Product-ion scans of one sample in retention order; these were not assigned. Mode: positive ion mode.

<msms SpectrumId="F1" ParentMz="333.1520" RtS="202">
<mz>315.171 316.175 233.097 233.086 333.154 145.074 251.129 174.079 145.081 251.144</mz>
<height>100 19 18 9 7 4 3 3 2 2</height>
</msms>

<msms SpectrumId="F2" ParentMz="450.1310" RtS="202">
<mz>162.038 139.073 228.159 127.073 432.237 163.044 415.191 407.272 432.216 128.049 122.033 127.065 222.115 291.075 433.204</mz>
<height>100 25 15 13 5 4 4 3 3 3 3 2 2 2 2</height>
</msms>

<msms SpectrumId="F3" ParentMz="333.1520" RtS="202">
<mz>315.170 233.094 316.184 316.171 112.118 333.151 256.156 174.077 145.075 215.081</mz>
<height>100 18 14 9 3 3 3 3 2 2</height>
</msms>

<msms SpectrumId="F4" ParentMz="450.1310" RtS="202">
<mz>162.038 139.074 432.225 127.075 228.161 163.043 118.065 140.074 228.177 109.036 345.142 147.030 388.151 127.068 281.095 407.251 168.067 289.088 415.191 117.057 182.058 353.199 137.066 269.024 414.112 334.148 378.881</mz>
<height>100 24 14 13 12 8 5 5 5 4 4 3 3 3 3 3 3 3 3 3 2 2 2 2 2 2 2</height>
</msms>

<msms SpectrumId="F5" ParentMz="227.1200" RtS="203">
<mz>97.040 97.047 130.076 183.086 111.053 107.088 191.000 101.030 86.061 167.123 130.067 124.116 100.958 135.091 142.050 98.042 100.932 145.044 98.053 155.061 186.041 167.116 87.066 110.035 143.013 160.085 54.037 169.078</mz>
<height>100 26 15 12 12 9 8 7 7 7 7 6 6 6 5 5 5 4 4 4 4 4 4 4 4 4 4 4</height>
</msms>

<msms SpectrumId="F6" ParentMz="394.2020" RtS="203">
<mz>266.184 376.085 283.041 263.178 266.196 394.200 331.105 354.085 296.069 148.092 218.042 369.189 277.083 142.127 376.163 377.073 101.025 123.065 201.110 312.190 321.110 214.143 277.001 199.151 291.235 320.114 377.087 114.092</mz>
<height>100 73 28 24 24 20 19 19 16 15 15 14 13 13 12 12 12 11 10 10 10 9 9 9 9 9 9 9</height>
</msms>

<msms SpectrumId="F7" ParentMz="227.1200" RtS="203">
<mz>97.041 107.087 168.065 167.117 79.054 91.054 190.997 181.077 105.069 182.068 199.083 100.939 111.058 117.942 81.077 98.045 85.042 114.090 144.923 201.043 131.082 96.087 110.100 191.118 124.114 96.068 95.078 140.052</mz>
<height>100 15 10 10 7 7 6 6 6 5 5 5 4 4 4 4 4 4 4 4 3 3 3 3 3 3 3 3</height>
</msms>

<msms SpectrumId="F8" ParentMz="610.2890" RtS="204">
<mz>592.299 222.149 416.225 449.112 417.253 223.147 593.287 371.126 434.235 389.130 251.153 392.195 209.034 557.116 127.038 221.094 593.305 239.105 242.170 483.206 187.068 287.125 218.043 240.152 426.162 192.146 547.173 575.071</mz>
<height>100 71 23 9 9 8 8 7 7 7 6 6 6 6 6 6 6 5 5 5 5 5 5 5 5 5 5 5</height>
</msms>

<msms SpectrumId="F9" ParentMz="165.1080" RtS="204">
<mz>83.061 83.066 140.052 79.054 121.024 77.041 139.053 138.054 94.030 106.066 69.031 119.087 84.964 113.030 138.044 66.047 92.055 92.066 107.023 132.042 91.053 129.052 149.112</mz>
<height>100 37 17 17 13 13 12 11 10 9 8 6 6 6 6 6 6 6 6 6 5 5 5</height>
</msms>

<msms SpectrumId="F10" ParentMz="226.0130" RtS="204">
<mz>97.040 182.074 168.055 167.119 168.069 141.050 79.058 124.113 91.055 107.082 167.113 81.074 140.996 182.157 141.040 168.139 98.103 223.034 199.038 182.060 85.040 192.056 128.049 153.054 79.050 169.069 173.009 86.052</mz>
<height>100 19 11 10 9 6 6 5 5 5 5 4 3 3 3 3 3 3 3 3 3 2 2 2 2 2 2 2</height>
</msms>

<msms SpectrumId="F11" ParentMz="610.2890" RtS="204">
<mz>222.147 592.294 416.232 592.319 593.293 449.175 190.130 240.174 417.232 481.324 353.163 593.314 530.129 222.163 561.648 359.040 522.673 593.207 466.157 224.168 141.054 240.160 419.147 465.053 509.161 540.125 532.929 575.295</mz>
<height>100 69 46 29 25 24 24 20 18 18 16 16 15 14 13 12 12 11 11 11 10 10 10 10 10 10 9 9</height>
</msms>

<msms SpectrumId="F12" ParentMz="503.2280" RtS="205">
<mz>306.174 455.235 355.123 201.052 283.110 439.207 325.113 485.259 177.055 181.130 246.114 343.125 326.112 307.184 307.167 288.135 128.078 202.067 438.195 157.105 441.109 177.067 131.135 462.145 305.083 438.218 116.054 295.073</mz>
<height>100 53 37 33 24 22 22 20 20 20 19 19 17 17 16 15 14 14 12 12 12 12 11 11 11 10 10 10</height>
</msms>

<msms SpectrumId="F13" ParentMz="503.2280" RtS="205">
<mz>343.136 455.228 306.168 157.113 486.179 201.064 177.050 325.112 100.095 389.152 202.064 203.094 438.221 246.113 305.169 115.104 231.064 486.096 260.141 233.051 322.081 355.110 261.149 197.074 325.125 283.118 178.060 337.117</mz>
<height>100 31 31 30 29 27 25 24 23 22 22 22 22 21 20 20 19 15 14 14 14 14 14 13 13 13 13 13</height>
</msms>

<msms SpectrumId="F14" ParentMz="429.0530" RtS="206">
<mz>219.023 267.034 191.083 194.027 90.968 267.023 220.026 194.039 298.159 127.039 412.123 267.011 244.093 100.114 411.121 192.090 225.011 252.203 124.117 209.124 268.029 74.003 175.034 176.059 128.113 183.064 240.135 192.128</mz>
<height>100 38 34 33 30 26 12 7 6 6 6 5 5 5 4 4 4 4 4 4 4 3 3 3 3 3 3 3</height>
</msms>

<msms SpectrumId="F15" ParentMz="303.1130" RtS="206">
<mz>222.085 83.093 224.073 208.966 233.117 285.170 96.045 242.087 244.147 127.072 118.071 186.044 259.156 157.057 217.110 221.094 242.149 123.070 206.074 259.133 142.996 203.041 150.053 190.997 137.092 258.130 286.025 220.009</mz>
<height>100 83 83 72 67 67 65 65 63 56 54 54 53 51 51 50 50 47 47 46 46 45 44 44 41 41 40 39</height>
</msms>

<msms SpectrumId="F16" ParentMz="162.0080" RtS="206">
<mz>128.049 118.063 117.058 118.070 101.042 91.052 130.067 107.051 101.035 79.060 91.060 160.027 77.036 94.070 130.059 145.043 146.023 107.070 116.054 146.079 134.060 148.103 80.052 90.036 89.042 129.050 93.051 119.069</mz>
<height>100 76 53 30 26 25 17 15 14 13 12 12 11 10 10 10 10 9 9 9 8 8 8 8 8 7 7 7</height>
</msms>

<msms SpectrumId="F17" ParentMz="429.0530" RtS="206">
<mz>219.023 194.030 90.969 267.031 267.020 191.080 127.044 194.020 176.060 145.054 325.083 192.042 162.068 227.131 166.089 350.216 213.203 268.035 131.123 195.043 391.237 183.149 114.092 297.186 340.265 182.126 212.042 265.063</mz>
<height>100 37 36 29 29 12 10 8 7 7 6 6 6 6 5 5 5 5 4 4 4 4 4 4 4 4 4 4</height>
</msms>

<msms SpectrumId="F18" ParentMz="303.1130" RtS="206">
<mz>259.122 269.195 203.085 184.038 115.057 227.085 286.075 257.135 122.084 237.112 144.105 191.004 186.053 177.069 172.082 268.117 268.198 203.079 73.043 128.067 221.085 258.188 175.040 263.199 286.016 286.156 91.060 162.087</mz>
<height>100 74 72 54 49 46 42 40 39 39 37 37 36 35 34 34 34 33 33 33 32 32 31 30 30 30 29 29</height>
</msms>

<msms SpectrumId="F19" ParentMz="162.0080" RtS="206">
<mz>128.053 118.063 128.046 101.042 117.056 91.055 103.054 130.066 107.049 129.063 146.092 107.055 122.066 118.070 130.073 77.042 80.054 101.035 116.050 120.090 92.055 131.074 77.036 91.062 135.033 134.070 135.027 94.069</mz>
<height>100 85 60 44 33 29 28 26 24 22 21 17 17 16 14 13 12 12 11 10 10 10 9 8 8 8 8 7</height>
</msms>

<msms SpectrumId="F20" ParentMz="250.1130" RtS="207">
<mz>151.039 122.097 80.055 152.043 151.087 161.069 107.059 149.916 78.036 133.093 79.058 163.045 169.094 150.082 187.049 104.047 245.008 115.014 176.037 105.073 81.068 195.079 201.046 205.059 89.043 152.071 158.994 168.869</mz>
<height>100 22 19 11 10 10 9 7 7 6 6 6 6 6 6 5 5 5 5 5 4 4 4 4 4 4 4 4</height>
</msms>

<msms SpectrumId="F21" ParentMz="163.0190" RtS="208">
<mz>146.024 80.051 108.045 120.046 118.027 136.045 136.037 93.031 117.058 90.032 146.032 81.038 93.037 118.064 119.071 80.059 121.045 145.081 91.039 137.038 91.057 77.042 92.051 130.058 135.046 81.949 147.026 89.038</mz>
<height>100 54 53 50 49 41 39 25 22 21 18 18 17 17 17 15 12 9 8 8 8 8 8 7 7 7 6 6</height>
</msms>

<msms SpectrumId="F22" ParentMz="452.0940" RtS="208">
<mz>122.024 140.039 140.032 352.222 122.033 94.029 97.027 316.103 127.040 209.177 367.142 108.050 291.070 276.101 434.272 313.171 127.075 409.118 288.026 415.189 162.056 375.000 281.082 108.090 110.029 407.260 434.220 216.091</mz>
<height>100 37 26 17 13 10 8 7 7 6 5 5 5 5 4 4 4 4 4 4 4 4 3 3 3 3 3 3</height>
</msms>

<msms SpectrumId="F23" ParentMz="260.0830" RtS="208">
<mz>89.024 132.028 104.035 178.091 124.006 142.018 132.074 161.073 242.044 99.013 142.012 178.082 160.022 170.113 178.053 169.086 135.015 132.039 71.014 163.037 219.023 228.181 187.085 202.048 105.074 160.082 197.061 113.061</mz>
<height>100 96 78 72 59 58 56 44 42 40 40 40 39 38 38 37 36 34 33 33 32 32 31 31 30 29 29 28</height>
</msms>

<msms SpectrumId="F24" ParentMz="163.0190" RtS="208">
<mz>146.024 136.039 90.035 80.050 108.045 118.028 120.045 145.041 93.035 80.059 117.045 119.036 118.037 121.049 65.038 145.029 129.052 93.028 135.105 107.056 91.057 108.086 147.033 134.097 129.061</mz>
<height>100 52 37 31 22 19 18 18 11 6 6 4 4 3 3 3 3 3 3 3 2 2 2 2 2</height>
</msms>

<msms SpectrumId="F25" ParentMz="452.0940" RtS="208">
<mz>122.027 140.036 352.232 408.265 127.040 409.116 434.199 416.203 352.213 94.028 417.081 407.284 109.026 143.073 435.231 200.036 323.045 353.223 364.119 433.198 99.048 295.169 372.206 128.044 118.089 241.167 109.084 282.085</mz>
<height>100 50 23 16 15 15 15 14 14 13 13 12 10 10 10 10 10 10 9 9 8 8 8 8 7 7 7 7</height>
</msms>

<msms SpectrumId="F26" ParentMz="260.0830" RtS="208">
<mz>228.183 71.015 162.083 83.084 178.083 172.115 141.067 132.031 214.090 145.015 152.110 86.022 127.064 178.099 100.080 214.144 162.048 136.930 162.097 179.087 178.092 100.040 181.026 224.159 132.069 116.991 127.078 225.056</mz>
<height>100 100 93 72 65 64 61 56 52 50 50 50 48 45 45 45 43 42 42 42 40 39 39 39 38 37 37 37</height>
</msms>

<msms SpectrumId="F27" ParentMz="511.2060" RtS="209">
<mz>349.177 289.157 350.176 451.214 331.166 350.198 267.098 290.159 207.087</mz>
<height>100 16 11 7 6 4 3 3 2</height>
</msms>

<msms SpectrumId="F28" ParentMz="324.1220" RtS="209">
<mz>211.069 227.061 170.021 191.080 211.060 258.082 162.042 181.086 202.048 258.069 197.050 221.065 179.042 188.070 190.096 215.157 209.089 226.054 259.084 197.042 212.072 118.088 307.168 162.034 243.052 306.145 138.060 185.046</mz>
<height>100 39 32 27 23 19 19 17 17 17 17 16 15 14 14 14 13 12 12 12 12 11 11 11 11 11 11 11</height>
</msms>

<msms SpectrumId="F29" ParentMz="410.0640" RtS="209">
<mz>162.037 81.038 116.077 128.053 86.036 127.040 267.154 85.028 159.028 168.082 267.171 73.034 99.046 106.030 129.026 109.030 351.831 105.022 351.053 392.106 392.191 131.056 203.044 227.021 267.141 280.201 335.020 338.133</mz>
<height>100 10 8 8 7 7 7 6 6 6 6 6 6 5 5 5 5 5 4 4 4 4 4 3 3 3 3 3</height>
</msms>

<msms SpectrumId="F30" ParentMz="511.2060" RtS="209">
<mz>349.176 289.157 350.173 331.171 451.215 350.188 331.185 290.167 320.192 229.153 400.220 289.172</mz>
<height>100 12 10 7 4 4 3 3 2 2 2 2</height>
</msms>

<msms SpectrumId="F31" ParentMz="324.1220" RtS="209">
<mz>162.037 118.086 211.065 179.082 211.080 170.027 227.061 242.041 207.043 146.063 258.081 193.061 208.096 118.092 149.057 289.191 80.048 134.095 205.131 124.079 225.072 128.053 250.143 119.044 68.054 95.015 206.088 125.045</mz>
<height>100 39 35 28 27 26 21 21 20 18 17 16 13 13 12 12 11 11 11 11 10 10 10 10 9 9 9 8</height>
</msms>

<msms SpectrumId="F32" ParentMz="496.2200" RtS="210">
<mz>479.225 408.147 478.237 351.087 325.109 334.179 480.218 480.238 409.154 407.170 478.261 192.072 425.167 407.153 149.060 453.146 350.099 367.142 434.114 393.202 397.177 414.123 91.056 206.123 479.196 143.084 98.064 232.098</mz>
<height>100 56 49 40 33 22 18 18 16 15 11 11 11 10 10 10 10 9 8 7 7 7 7 7 7 6 6 6</height>
</msms>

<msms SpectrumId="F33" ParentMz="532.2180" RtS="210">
<mz>206.118 370.187 208.127 208.139 514.247 352.177 370.199 270.100 353.182 253.081 515.261 482.023 352.167 220.136 288.108 332.064 220.145 334.171 371.034 227.122 253.064 514.227 354.159 395.114 365.101 60.059 323.170 127.043</mz>
<height>100 36 27 26 24 23 21 16 12 11 11 10 8 8 8 8 7 7 7 7 7 6 6 6 6 6 5 5</height>
</msms>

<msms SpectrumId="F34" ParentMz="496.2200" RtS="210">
<mz>479.217 478.230 325.124 334.177 408.141 408.156 480.228 425.175 479.237 351.085 421.184 232.141 352.091 325.113 382.164 383.007 478.178 149.066 260.129 480.240 227.981 409.144 470.098 411.164 334.125 422.163 432.088 461.159</mz>
<height>100 41 33 33 28 28 24 23 22 18 15 15 14 13 11 10 10 10 9 8 8 8 8 8 8 8 7 7</height>
</msms>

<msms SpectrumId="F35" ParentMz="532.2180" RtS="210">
<mz>208.140 206.120 370.189 370.203 288.117 208.127 352.176 515.167 514.230 207.117 352.194 253.074 220.136 228.126 496.215 252.085 209.136 348.190 126.055 495.686 253.091 270.090 270.100 265.159 169.073 124.039 413.086 75.008</mz>
<height>100 83 65 21 20 20 19 18 18 16 16 13 11 10 10 9 9 8 8 8 8 7 7 7 7 6 6 6</height>
</msms>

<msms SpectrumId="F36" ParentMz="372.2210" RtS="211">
<mz>114.092 227.182 228.159 210.152 115.099 227.168 228.184 178.132 228.174 112.112 224.127 229.162 111.047 245.120 131.114 96.080 115.091 206.120 207.122 182.149 131.120 290.080 271.079 202.077 139.041</mz>
<height>100 34 21 8 8 8 8 6 4 4 4 4 3 3 3 3 3 3 3 3 2 2 2 2 2</height>
</msms>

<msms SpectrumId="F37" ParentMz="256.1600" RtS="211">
<mz>95.087 138.092 174.056 93.071 79.061 156.101 83.085 97.063 189.056 71.074 174.065 67.053 203.048 128.038 110.093 121.033 174.117 203.031 244.174 153.021 168.085 174.952 181.092 254.048 91.053 109.063 109.069 169.086</mz>
<height>100 28 12 11 7 5 5 4 4 3 3 3 3 3 3 3 3 3 3 3 3 2 2 2 2 2 2 2</height>
</msms>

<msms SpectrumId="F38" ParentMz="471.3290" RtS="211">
<mz>453.345 322.252 454.342 162.041 164.043 358.270 403.072 228.182 114.088 187.125 453.366 326.280 196.179 341.244 428.170 230.046 167.080 230.221 127.095 101.061 309.094 407.234 454.327 242.144 435.327 209.167 309.130 455.201</mz>
<height>100 71 39 38 31 30 30 27 26 25 23 22 22 22 21 20 20 20 19 18 17 17 17 17 17 16 16 16</height>
</msms>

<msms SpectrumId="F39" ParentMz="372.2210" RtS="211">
<mz>114.092 227.177 228.158 210.154 258.092 228.172 115.094 128.072 228.053 210.144 131.116 354.127 207.104 195.157 164.087 96.086 179.021 100.113 249.983 138.096 150.094 178.126 229.160 355.141 210.113 182.130 206.114</mz>
<height>100 25 24 11 8 7 6 4 4 4 4 3 3 3 3 3 2 2 2 2 2 2 2 2 2 2 2</height>
</msms>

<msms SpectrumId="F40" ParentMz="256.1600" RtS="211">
<mz>95.085 138.093 174.060 96.085 93.071 96.091 128.038 97.068 67.058 133.003 175.078 120.092 228.075 174.052 198.149 166.123 110.097 147.014 83.087 156.104 150.069 241.112 70.958 149.088 84.044 130.074 146.106 119.050</mz>
<height>100 36 21 12 10 10 10 10 9 6 6 6 6 6 5 5 5 5 4 4 4 4 4 4 3 3 3 3</height>
</msms>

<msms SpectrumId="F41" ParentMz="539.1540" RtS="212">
<mz>419.237 185.101 326.176 474.129 110.075 324.059 431.139 476.160 211.049 503.106 324.217 521.171 393.046 340.122 171.027 358.215 411.084 173.052 279.166 147.028 316.204 495.151 496.206 360.193 316.063 361.159 436.155 482.133</mz>
<height>100 86 58 57 52 52 50 43 42 42 41 41 39 38 37 37 37 36 36 34 33 33 33 32 31 31 31 31</height>
</msms>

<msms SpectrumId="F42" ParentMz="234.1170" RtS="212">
<mz>134.067 134.059 135.045 152.071 107.053 160.062 108.053 116.051 136.052 161.059 105.058 116.045 117.055 131.070 190.120 152.109 189.046 133.061 131.063 106.067 159.060 160.109 107.048 91.055 107.063 145.057 154.067 189.078</mz>
<height>100 92 47 34 30 29 27 23 22 20 18 18 18 17 16 14 13 13 12 12 12 12 12 12 12 12 12 12</height>
</msms>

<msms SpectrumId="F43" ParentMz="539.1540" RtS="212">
<mz>127.077 401.078 415.690 444.148 401.135 370.189 229.130 156.109 387.705 346.041 421.191 467.021 335.144 456.155 458.123 488.592 212.096 337.016 445.199 154.040 309.047 494.072 278.087 292.213 318.052 344.177 303.230 304.193</mz>
<height>100 96 94 88 82 78 70 64 63 58 58 57 55 55 54 54 51 49 49 48 46 46 45 45 45 45 43 43</height>
</msms>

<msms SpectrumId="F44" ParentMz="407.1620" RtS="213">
<mz>349.188 390.053 309.187 259.117 347.187 162.055 262.165 189.145 350.191 129.109 266.079 243.026 269.071 215.108 325.127 389.173 345.226 248.040 390.128 259.089 389.210 115.004 131.067 267.092 307.106 309.118 114.058 188.105</mz>
<height>100 17 14 13 13 13 12 12 11 10 10 10 9 9 9 8 8 8 8 7 7 7 7 7 7 7 7 7</height>
</msms>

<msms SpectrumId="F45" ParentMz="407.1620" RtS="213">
<mz>349.185 390.219 389.218 203.074 133.059 220.069 261.182 320.111 237.170 245.165 245.016 389.327 197.054 236.143 238.081 319.132 144.016 363.164 390.045 198.065 275.107 279.131 302.998 390.151 83.053 281.043 211.103 276.107</mz>
<height>100 14 10 10 9 9 9 9 8 8 8 8 8 7 7 6 6 6 6 5 5 5 5 5 5 5 5 5</height>
</msms>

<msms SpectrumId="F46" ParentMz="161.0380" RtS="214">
<mz>128.050 106.066 91.056 118.064 134.064 117.059 101.040 116.055 116.048 77.042 118.073 130.063 105.034 79.054 130.073 118.052 134.056 101.045 128.063 115.055 131.086 105.041 129.055 119.073 121.080 104.050 105.073 147.075</mz>
<height>100 99 91 61 54 42 42 36 35 30 28 24 24 24 22 18 16 14 13 12 12 12 11 10 10 9 9 9</height>
</msms>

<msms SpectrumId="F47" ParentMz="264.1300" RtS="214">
<mz>165.055 91.055 165.068 235.173 145.067 148.040 122.060 137.072 172.131 210.050 122.068 146.110 147.018 187.108 115.056 122.031 206.080 148.055 147.046 91.061 149.024 136.037 173.069 117.078 175.046 83.088 182.081 245.087</mz>
<height>100 49 46 31 28 26 24 19 19 18 18 17 15 14 14 13 13 12 12 12 11 11 11 11 11 10 10 10</height>
</msms>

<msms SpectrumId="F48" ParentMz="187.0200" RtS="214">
<mz>141.046 169.041 114.034 132.046 132.053 116.049 142.047 133.052 131.057 117.057 131.069 155.082 172.077 77.038 104.052 159.047 114.042 159.058 169.050 89.037</mz>
<height>100 13 13 11 8 8 8 6 5 5 3 3 3 3 3 3 3 3 2 2</height>
</msms>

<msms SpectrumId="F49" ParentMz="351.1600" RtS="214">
<mz>269.116 251.106 191.084 269.138 110.073 234.105 233.092 170.073 260.153 221.093 270.099 150.030 252.123 306.042 333.097 215.089 124.041 333.124 55.058 134.051 152.971 160.071 141.095 254.119 288.158 219.120 113.016 178.125</mz>
<height>100 45 37 22 20 20 20 18 18 18 16 16 16 15 15 14 13 13 13 12 12 11 11 10 10 10 10 10</height>
</msms>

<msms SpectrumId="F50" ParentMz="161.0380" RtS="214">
<mz>106.065 128.051 116.051 117.057 118.060 130.066 77.038 132.074 91.054 105.043 134.060 118.067 118.073 104.053 105.055 146.069 101.039 79.055 133.076 105.033 119.043 119.073 80.025 130.074 101.047 102.042 117.074 135.064</mz>
<height>100 68 43 38 28 24 22 18 17 17 16 16 13 12 12 11 11 11 10 9 9 8 7 7 7 6 6 6</height>
</msms>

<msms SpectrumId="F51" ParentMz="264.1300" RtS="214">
<mz>91.057 165.058 91.052 183.081 219.113 148.039 127.065 247.037 164.069 98.097 150.034 147.089 165.050 117.071 246.043 219.127 136.045 189.021 138.091 182.081 121.084 122.027 173.059 122.056 147.007 181.061 202.020 152.029</mz>
<height>100 83 49 34 32 31 27 21 20 19 18 17 17 16 16 15 15 15 14 13 13 13 13 12 12 12 12 11</height>
</msms>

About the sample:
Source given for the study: cover crops
Preparation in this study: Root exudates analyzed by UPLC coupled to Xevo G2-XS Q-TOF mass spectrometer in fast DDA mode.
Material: root exudate
Project: CoverCrop RootExudates LCMS/MS DDA
Tags: cover crops
